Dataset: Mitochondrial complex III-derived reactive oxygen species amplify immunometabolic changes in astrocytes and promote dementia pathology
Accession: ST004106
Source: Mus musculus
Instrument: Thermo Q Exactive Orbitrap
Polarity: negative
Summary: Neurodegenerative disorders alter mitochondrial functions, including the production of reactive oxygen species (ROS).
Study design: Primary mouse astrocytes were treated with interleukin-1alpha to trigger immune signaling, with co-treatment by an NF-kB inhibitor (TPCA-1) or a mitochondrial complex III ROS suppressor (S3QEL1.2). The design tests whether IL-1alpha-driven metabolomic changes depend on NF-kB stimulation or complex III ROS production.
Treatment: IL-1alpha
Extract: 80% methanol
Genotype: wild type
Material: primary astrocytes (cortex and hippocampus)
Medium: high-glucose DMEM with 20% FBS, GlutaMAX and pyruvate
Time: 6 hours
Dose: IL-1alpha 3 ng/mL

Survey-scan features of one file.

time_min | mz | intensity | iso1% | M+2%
10.66 | 145.057 | 6.4e5 | - | -
10.68 | 128.892 | 1.4e7 | 11 | 97
10.68 | 128.035 | 8.8e6 | - | -
10.68 | 132.886 | 5.8e6 | 10 | 20
10.68 | 131.046 | 1.9e6 | - | -
10.68 | 89.024 | 1.9e6 | - | -
10.68 | 112.999 | 1.6e6 | - | -
10.68 | 94.990 | 1.1e6 | - | -
10.68 | 117.019 | 9.5e5 | - | -
10.68 | 152.936 | 7.7e5 | - | -
10.68 | 140.976 | 5.3e5 | - | -
10.70 | 92.928 | 2.0e6 | - | -
10.70 | 84.951 | 4.0e5 | - | -
10.76 | 117.019 | 8.2e5 | 5 | -
10.78 | 145.062 | 6.8e7 | - | -
10.78 | 130.889 | 1.6e7 | 11 | 40
10.78 | 195.051 | 1.2e7 | 7 | -
10.78 | 124.007 | 9.0e6 | - | -
10.78 | 154.062 | 6.5e6 | - | -
10.78 | 96.970 | 6.4e6 | - | -
10.78 | 131.046 | 4.2e6 | 4 | -
10.78 | 330.918 | 2.0e6 | 23 | 39
10.78 | 161.056 | 1.8e6 | 6 | -
10.78 | 198.954 | 1.7e6 | - | -
10.78 | 252.941 | 1.5e6 | - | -
10.78 | 132.946 | 1.3e6 | - | -
10.78 | 312.908 | 1.1e6 | 27 | 46
10.78 | 698.078 | 1.0e6 | 27 | 33
10.78 | 540.053 | 7.8e5 | 15 | -
10.78 | 152.936 | 7.7e5 | - | -
10.78 | 190.892 | 7.3e5 | 9 | 76
10.78 | 162.842 | 7.1e5 | - | -
10.78 | 164.839 | 6.7e5 | - | -
10.78 | 254.938 | 6.2e5 | - | -
10.78 | 258.920 | 6.1e5 | - | -
10.78 | 329.922 | 5.6e5 | - | -
10.78 | 576.030 | 5.5e5 | 19 | 34
10.78 | 134.943 | 5.3e5 | - | -
10.78 | 276.931 | 4.9e5 | - | -
10.78 | 234.931 | 4.9e5 | - | -
10.78 | 129.039 | 4.9e5 | - | -
10.78 | 157.908 | 3.9e5 | - | -
10.78 | 251.945 | 3.8e5 | - | -
10.78 | 128.010 | 3.8e5 | - | -
10.80 | 104.035 | 1.0e7 | - | -
10.84 | 92.928 | 3.2e6 | - | -
10.84 | 94.925 | 2.3e6 | - | -
10.88 | 214.048 | 2.3e7 | 6 | 1
10.88 | 208.934 | 1.7e7 | - | -
10.88 | 307.114 | 1.1e7 | 11 | 2
10.88 | 154.062 | 8.5e6 | 6 | -
10.88 | 210.931 | 7.0e6 | - | -
10.88 | 130.889 | 6.4e6 | - | -
10.88 | 118.051 | 4.7e6 | 4 | -
10.88 | 165.040 | 3.5e6 | 4 | -
10.88 | 134.894 | 3.5e6 | - | -
10.88 | 225.099 | 2.8e6 | 9 | -
10.88 | 131.046 | 1.8e6 | - | -
10.88 | 209.934 | 1.7e6 | 10 | 35
10.88 | 160.061 | 1.6e6 | - | -
10.88 | 282.065 | 1.5e6 | 9 | 3
10.88 | 343.091 | 1.3e6 | 11 | 26
10.88 | 318.041 | 1.2e6 | 9 | 37
10.88 | 272.007 | 1.2e6 | - | -
10.88 | 136.891 | 1.1e6 | - | -
10.88 | 187.072 | 9.2e5 | 6 | -
10.88 | 307.971 | 8.8e5 | 16 | 73
10.88 | 174.947 | 8.5e5 | - | -
10.88 | 286.912 | 7.9e5 | - | -
10.88 | 318.076 | 7.8e5 | 10 | -
10.88 | 117.019 | 7.7e5 | - | -
10.88 | 98.949 | 7.5e5 | - | -
10.88 | 172.958 | 7.2e5 | - | -
10.88 | 305.044 | 7.1e5 | - | -
10.88 | 155.001 | 4.9e5 | - | -
10.88 | 212.928 | 4.7e5 | - | -
10.88 | 148.061 | 4.1e5 | - | -
10.88 | 152.872 | 3.8e5 | - | -
10.92 | 142.009 | 7.3e5 | - | -
10.94 | 104.035 | 1.1e8 | 0 | 1
10.94 | 96.970 | 1.2e7 | 1 | 33
10.94 | 105.038 | 3.8e6 | - | -
10.94 | 74.025 | 2.8e6 | 2 | -
10.94 | 82.954 | 2.8e6 | - | -
10.94 | 140.012 | 2.2e6 | - | -
10.94 | 165.040 | 1.6e6 | - | -
10.94 | 72.009 | 1.3e6 | - | -
10.94 | 84.951 | 9.4e5 | - | -
10.94 | 197.958 | 9.0e5 | 8 | 73
10.96 | 377.085 | 2.3e6 | 14 | 33
10.96 | 270.065 | 8.5e5 | 9 | -
10.96 | 161.994 | 5.5e5 | - | -
11.00 | 217.063 | 1.3e6 | 8 | -
11.00 | 155.001 | 7.3e5 | - | -
11.02 | 174.088 | 4.6e6 | 6 | -
11.02 | 131.082 | 1.4e6 | 5 | -
11.02 | 236.077 | 1.1e6 | 8 | -
11.02 | 130.957 | 7.2e5 | - | -
11.02 | 210.065 | 6.9e5 | - | -
11.02 | 116.035 | 5.1e5 | - | -
11.08 | 266.088 | 1.1e6 | 10 | -
11.08 | 249.055 | 7.5e5 | 9 | -
11.08 | 176.981 | 6.2e5 | - | -
11.10 | 160.842 | 1.3e6 | - | -
11.10 | 162.839 | 1.3e6 | - | -
11.10 | 197.808 | 9.5e5 | - | -
11.10 | 195.811 | 7.5e5 | - | -
11.10 | 231.931 | 6.3e5 | - | -
11.10 | 199.805 | 4.8e5 | - | -
11.10 | 164.836 | 4.3e5 | - | -
11.10 | 132.868 | 3.9e5 | - | -
11.12 | 155.001 | 1.1e6 | - | -
11.12 | 122.025 | 5.5e5 | - | -
11.14 | 218.035 | 6.5e6 | 6 | 33
11.14 | 127.015 | 7.4e5 | - | -
11.16 | 242.080 | 1.3e7 | 8 | 1
11.16 | 168.043 | 1.1e7 | 4 | 1
11.16 | 217.083 | 6.2e5 | 10 | -
11.16 | 274.104 | 6.0e5 | 14 | -
11.18 | 155.002 | 1.1e6 | - | -
11.18 | 489.142 | 5.7e5 | 19 | -
11.24 | 117.019 | 6.3e5 | - | -
11.24 | 272.089 | 4.6e5 | 11 | -
11.26 | 127.015 | 6.8e5 | - | -
11.26 | 390.038 | 6.8e5 | 11 | 37
11.26 | 130.087 | 5.8e5 | 7 | -
11.28 | 306.076 | 8.6e7 | 11 | 4
11.28 | 141.017 | 1.5e6 | - | -
11.30 | 146.046 | 1.6e7 | - | -
11.30 | 89.024 | 2.3e6 | - | -
11.30 | 613.159 | 1.4e6 | 21 | 13
11.30 | 155.001 | 1.3e6 | - | -
11.30 | 88.040 | 8.8e5 | - | -
11.30 | 117.019 | 6.5e5 | - | -
11.30 | 324.093 | 5.6e5 | 11 | -
11.30 | 248.033 | 4.0e5 | - | -
11.36 | 101.024 | 5.8e5 | - | -
11.38 | 304.115 | 4.6e6 | 12 | 2
11.38 | 88.004 | 1.0e6 | - | -
11.38 | 124.040 | 9.2e5 | - | -
11.38 | 328.058 | 7.5e5 | 12 | 5
11.38 | 127.015 | 6.8e5 | - | -
11.38 | 143.035 | 3.9e5 | - | -
11.40 | 128.035 | 1.3e7 | - | -
11.40 | 247.093 | 6.8e6 | 11 | 1
11.40 | 89.024 | 2.1e6 | - | -
11.40 | 146.039 | 9.6e5 | - | -
11.40 | 122.025 | 5.8e5 | - | -
11.42 | 147.049 | 8.8e6 | 2 | 1
11.46 | 183.970 | 4.7e5 | - | -
11.46 | 228.036 | 4.0e5 | 11 | -
11.48 | 146.046 | 1.9e8 | - | -
11.48 | 128.035 | 1.5e7 | 6 | 1
11.48 | 102.056 | 4.3e6 | 4 | -
11.48 | 148.050 | 1.5e6 | 7 | -
11.48 | 147.043 | 6.8e5 | - | -
11.48 | 245.971 | 5.6e5 | - | -
11.50 | 160.061 | 1.7e7 | - | -
11.50 | 286.060 | 1.1e7 | 8 | 5
11.50 | 315.080 | 1.7e6 | 10 | -
11.50 | 88.004 | 9.3e5 | - | -
11.50 | 315.068 | 8.9e5 | 16 | 14
11.50 | 101.024 | 7.9e5 | - | -
11.50 | 166.017 | 7.8e5 | 7 | 5
11.50 | 127.015 | 6.4e5 | 6 | -
11.50 | 130.087 | 5.2e5 | - | -
11.50 | 308.098 | 5.2e5 | 17 | -
11.50 | 204.004 | 3.8e5 | - | -
11.52 | 116.072 | 5.8e5 | - | -
11.56 | 160.061 | 2.2e7 | 7 | 1
11.62 | 218.067 | 7.4e5 | 11 | -
11.62 | 301.065 | 5.4e5 | 9 | -
11.64 | 142.051 | 1.3e6 | 6 | -
11.64 | 124.040 | 8.5e5 | - | -
11.64 | 127.015 | 5.9e5 | - | -
11.64 | 122.025 | 4.8e5 | - | -
11.66 | 132.030 | 8.8e7 | 0 | 1
11.66 | 133.033 | 4.0e6 | 2 | 1
11.66 | 115.004 | 1.2e6 | - | -
11.66 | 114.019 | 7.4e5 | 5 | -
11.66 | 118.051 | 5.9e5 | 6 | -
11.68 | 88.040 | 1.5e6 | - | -
11.68 | 110.985 | 1.3e6 | - | -
11.68 | 231.062 | 6.2e5 | 9 | -
11.72 | 287.049 | 1.4e6 | - | -
11.74 | 188.962 | 3.8e5 | - | -
11.76 | 188.056 | 1.5e6 | 7 | -
11.78 | 261.072 | 9.1e5 | 10 | -
11.78 | 124.040 | 7.8e5 | - | -
11.78 | 121.029 | 4.3e5 | 11 | -
11.78 | 165.019 | 4.0e5 | 9 | -
11.84 | 273.038 | 1.7e7 | 8 | 2
11.84 | 161.045 | 2.8e6 | 8 | -
11.86 | 155.002 | 1.5e6 | - | -
11.86 | 118.051 | 5.8e5 | - | -
11.88 | 162.041 | 1.1e7 | 5 | 1
11.88 | 194.906 | 1.1e6 | - | -
11.88 | 266.014 | 7.6e5 | - | -
11.88 | 278.981 | 5.1e5 | 14 | -
11.88 | 78.959 | 3.8e5 | - | -
